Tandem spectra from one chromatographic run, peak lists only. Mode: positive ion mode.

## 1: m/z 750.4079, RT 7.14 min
709.377 100
711.387 78
712.395 36
710.380 26
711.370 24
695.332 22
377.204 19
693.344 17
264.109 17
468.283 16
471.165 14
129.988 14
694.334 14
255.922 13
693.390 13
320.859 13
695.940 12
190.118 12

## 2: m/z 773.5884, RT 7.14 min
219.170 100
203.147 68
467.159 68
184.166 66
770.476 62
694.335 61
161.130 60
313.175 58
220.180 55
197.077 54
233.926 54
479.283 54
378.795 53
511.348 52
271.175 51
668.513 49
350.216 48
226.950 47

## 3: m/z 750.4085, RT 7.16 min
709.376 100
711.389 73
710.385 41
712.386 41
153.072 27
288.236 27
102.993 26
215.763 26
694.341 25
695.357 25
209.119 23
390.831 23
535.492 23
103.977 23
146.910 23
178.891 21
487.180 21
637.300 21

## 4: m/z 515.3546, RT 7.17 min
515.356 100
133.078 17
147.113 16
444.374 14
513.409 14
513.454 13
356.246 13
406.224 13
471.358 13
157.977 12
233.153 12
199.032 12
371.385 12
115.957 12
135.118 12
249.785 12
441.298 12
173.131 11

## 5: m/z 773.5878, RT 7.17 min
773.591 100
219.174 89
291.231 54
771.483 54
363.996 52
771.542 51
287.888 48
563.356 48
212.965 47
313.186 47
455.314 47
479.317 47
305.168 46
770.530 45
224.876 43
523.260 42
441.293 41
378.082 40

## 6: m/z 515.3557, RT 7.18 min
515.351 100
348.738 21
479.234 17
277.123 16
147.081 15
149.135 15
179.135 14
269.019 14
210.070 13
217.198 13
234.959 13
392.399 13
338.298 13
273.184 13
291.116 13
319.800 13
269.218 12
95.085 12

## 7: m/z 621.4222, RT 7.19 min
313.176 100
285.983 40
334.091 40
595.429 38
215.161 36
579.472 36
618.361 36
201.019 35
388.862 35
577.450 34
213.163 33
198.933 32
260.100 32
174.136 31
510.283 31
294.218 30
175.133 30
216.916 29

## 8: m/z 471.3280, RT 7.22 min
471.328 100
109.100 20
133.101 18
174.091 17
454.333 17
95.081 17
376.844 16
279.151 16
189.155 15
320.216 15
422.789 15
227.162 14
295.236 14
469.338 14
174.133 14
370.239 14
131.095 13
203.135 13

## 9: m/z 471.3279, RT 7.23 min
471.331 100
343.772 33
203.051 31
205.086 31
174.126 29
270.045 29
267.201 25
327.182 25
329.219 25
354.179 25
406.212 25
469.407 25
260.242 24
347.016 24
425.322 24
469.342 23
420.374 23
129.988 22

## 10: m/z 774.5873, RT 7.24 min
219.172 100
313.182 36
771.484 30
774.589 29
236.928 25
114.090 23
317.168 23
372.914 21
229.201 21
465.225 21
206.929 20
173.111 20
490.674 19
759.575 19
163.113 19
357.159 19
757.574 19
133.099 18

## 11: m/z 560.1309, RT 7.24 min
560.131 100
266.882 90
557.384 87
519.329 75
325.291 73
467.120 68
558.496 68
358.213 67
245.223 65
558.327 63
349.118 62
513.354 60
521.381 60
523.369 60
164.081 58
223.065 57
558.430 57
324.139 55

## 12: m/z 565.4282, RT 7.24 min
563.366 100
525.397 75
562.400 60
490.344 51
409.270 46
518.844 46
187.149 42
563.668 41
202.858 39
354.677 39
105.068 38
184.887 35
274.100 35
523.465 35
459.780 34
124.114 33
304.108 32
212.974 31

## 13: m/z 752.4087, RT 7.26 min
709.380 100
710.381 62
749.504 45
711.376 35
693.342 26
750.497 25
712.381 22
694.337 20
355.101 16
226.126 15
346.790 14
132.086 13
150.121 13
695.341 13
387.221 13
565.409 13
489.166 12
713.373 12

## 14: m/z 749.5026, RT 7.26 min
709.379 100
749.495 69
711.379 41
710.384 30
712.385 29
331.147 21
695.359 20
693.357 16
487.165 15
317.033 14
309.222 14
493.279 14
313.195 12
465.156 12
563.975 12
246.896 11
374.295 11
654.384 11

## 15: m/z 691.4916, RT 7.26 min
691.486 100
313.174 42
553.399 25
313.235 22
401.165 22
129.990 21
651.536 21
354.340 20
554.252 20
107.964 19
327.848 19
439.193 19
362.782 19
264.122 19
222.908 18
282.945 18
314.184 18
181.088 17

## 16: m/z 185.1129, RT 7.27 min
156.079 100
168.083 49
171.103 47
155.064 46
91.079 45
114.954 43
142.068 43
126.958 41
89.045 38
144.089 38
117.972 36
169.086 36
148.968 35
128.052 34
118.965 31
170.079 26
156.061 25
101.041 16

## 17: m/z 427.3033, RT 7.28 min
410.463 100
323.140 88
135.083 81
351.972 76
222.943 75
160.108 72
134.091 70
93.062 67
151.106 67
381.297 67
299.203 66
297.927 61
112.039 60
160.000 60
226.144 60
425.400 60
265.132 58
315.151 57

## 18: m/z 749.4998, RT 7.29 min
709.374 100
711.378 52
710.378 39
712.385 28
653.316 23
695.346 22
746.501 22
749.500 19
217.101 16
431.101 15
462.764 15
505.206 14
178.122 14
231.055 13
239.228 13
555.194 12
629.887 12
661.158 12

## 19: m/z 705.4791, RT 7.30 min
705.475 100
702.434 28
561.355 20
99.856 18
703.428 17
172.120 17
496.849 17
682.121 17
409.271 16
474.302 16
349.773 16
173.121 16
497.297 16
217.104 15
430.333 15
462.961 15
690.249 14
409.230 14

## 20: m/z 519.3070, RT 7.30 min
519.307 100
479.333 41
220.147 32
517.431 29
487.404 28
142.971 28
147.113 26
286.162 25
164.145 24
243.192 24
353.116 23
464.213 23
517.362 23
516.346 22
233.072 22
312.285 22
266.128 21
488.182 21

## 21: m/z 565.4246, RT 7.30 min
563.377 100
184.895 38
366.221 36
528.477 30
534.281 29
562.436 28
563.867 27
343.090 27
417.343 27
562.469 27
241.153 26
523.379 26
562.370 26
261.148 25
445.128 25
563.588 25
389.208 25
562.848 25

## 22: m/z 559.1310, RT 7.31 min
557.460 100
290.793 80
557.492 74
535.741 72
219.173 64
420.182 64
222.914 63
140.141 61
300.033 61
369.202 59
387.126 58
459.320 58
243.157 57
314.194 57
519.359 57
499.190 54
175.078 53
282.039 51

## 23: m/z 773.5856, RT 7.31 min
773.580 100
219.172 74
220.178 62
163.114 41
184.882 40
309.789 40
158.962 39
600.282 39
771.520 39
414.826 38
771.463 38
509.337 35
640.931 33
771.566 32
377.235 32
271.241 31
318.094 31
512.350 31

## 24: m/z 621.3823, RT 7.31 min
313.166 100
323.230 76
356.208 68
619.500 66
314.176 62
553.379 62
582.459 62
468.951 59
226.959 58
341.823 58
619.396 58
362.161 55
518.522 54
242.844 52
242.965 52
312.288 52
129.988 51
367.331 51

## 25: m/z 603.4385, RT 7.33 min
603.436 100
525.457 67
430.230 52
210.232 51
565.452 51
397.177 47
162.951 45
585.481 43
151.035 40
443.383 40
511.539 40
562.441 40
601.568 40
148.095 39
299.272 39
135.000 39
490.244 39
162.901 37

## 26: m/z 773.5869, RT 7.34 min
219.171 100
294.208 39
337.092 38
310.231 35
772.012 35
221.964 34
367.209 34
605.207 33
250.125 32
569.439 32
138.087 30
145.954 30
323.925 30
587.597 30
657.086 30
243.126 29
292.178 29
393.812 29

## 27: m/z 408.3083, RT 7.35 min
250.164 100
267.084 64
137.094 63
136.089 61
97.103 57
238.054 56
137.076 53
206.147 52
209.085 49
100.075 48
207.138 47
172.120 45
117.070 44
348.163 44
391.123 44
164.105 43
178.114 42
190.867 41

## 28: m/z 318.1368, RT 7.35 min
141.020 100
114.009 62
178.118 38
161.093 34
133.099 27
143.016 24
116.005 22
135.104 17
146.069 17
216.178 10
259.151 10
261.135 10
54.960 9
71.067 9
161.132 9
107.081 9
166.102 9
77.921 9

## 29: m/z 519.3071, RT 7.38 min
517.358 100
519.304 99
516.400 81
517.398 75
169.091 52
349.959 47
95.085 45
379.969 40
163.147 40
109.102 37
459.371 36
478.315 36
243.143 35
501.411 34
276.276 34
463.274 34
409.379 33
463.042 33

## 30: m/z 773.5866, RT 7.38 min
219.173 100
773.583 90
220.176 19
301.209 14
249.125 13
509.337 13
163.107 13
303.173 10
455.285 8
771.567 8
284.807 8
510.323 8
771.494 8
214.059 8
495.417 7
369.198 7
511.343 7
663.268 7

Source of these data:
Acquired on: maXis
Preparation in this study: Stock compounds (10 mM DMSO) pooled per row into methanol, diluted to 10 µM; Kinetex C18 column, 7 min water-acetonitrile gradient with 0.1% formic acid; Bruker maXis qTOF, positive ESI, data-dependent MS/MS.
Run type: standard
Extract: methanol
Dose: 10 µM
Data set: NIH Pharmacologically Active Library
